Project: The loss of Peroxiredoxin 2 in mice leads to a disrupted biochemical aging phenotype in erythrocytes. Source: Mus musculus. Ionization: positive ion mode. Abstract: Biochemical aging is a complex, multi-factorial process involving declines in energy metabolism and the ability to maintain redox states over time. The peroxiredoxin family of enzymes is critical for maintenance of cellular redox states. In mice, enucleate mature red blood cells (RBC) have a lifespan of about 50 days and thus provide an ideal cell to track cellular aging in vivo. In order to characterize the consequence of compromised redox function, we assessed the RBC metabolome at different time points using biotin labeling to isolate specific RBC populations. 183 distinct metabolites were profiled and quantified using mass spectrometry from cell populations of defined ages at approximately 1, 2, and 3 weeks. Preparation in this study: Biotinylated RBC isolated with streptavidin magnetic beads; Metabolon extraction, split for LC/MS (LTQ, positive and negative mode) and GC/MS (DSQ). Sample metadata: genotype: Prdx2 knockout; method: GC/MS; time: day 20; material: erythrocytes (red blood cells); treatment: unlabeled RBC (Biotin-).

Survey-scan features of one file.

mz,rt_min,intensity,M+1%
113.1,3.52,4.1e6,-
70.1,3.52,2.0e6,-
54.1,3.52,7.1e5,-
112.2,3.52,7.0e5,-
55.1,3.52,6.6e5,-
163.1,3.53,1.9e6,17
171.1,3.55,4.7e6,17
170.3,3.55,7.0e5,-
78.1,3.55,4.3e5,-
170.0,3.55,5.7e5,-
142.2,3.56,2.2e6,-
157.2,3.56,1.8e6,-
99.1,3.56,4.9e5,-
85.1,3.56,4.1e5,-
116.1,3.56,3.8e5,-
64.8,3.56,3.5e5,-
73.0,3.56,7.9e7,7
144.1,3.56,6.5e7,12
158.1,3.56,2.2e7,12
59.1,3.56,1.0e7,7
102.1,3.56,4.6e6,10
70.1,3.56,4.3e6,-
143.0,3.56,3.7e6,-
100.1,3.56,3.7e6,-
58.1,3.56,2.1e6,-
86.1,3.56,2.0e6,-
57.1,3.56,2.0e6,-
56.1,3.56,1.9e6,-
98.1,3.56,1.9e6,-
114.1,3.56,1.7e6,-
55.1,3.56,1.4e6,-
71.1,3.56,1.3e6,-
64.5,3.56,1.1e6,-
84.1,3.56,9.6e5,-
101.1,3.56,9.5e5,-
69.1,3.56,9.2e5,-
128.0,3.56,9.2e5,-
173.2,3.56,7.0e5,-
116.2,3.56,6.9e5,14
156.3,3.56,6.3e5,-
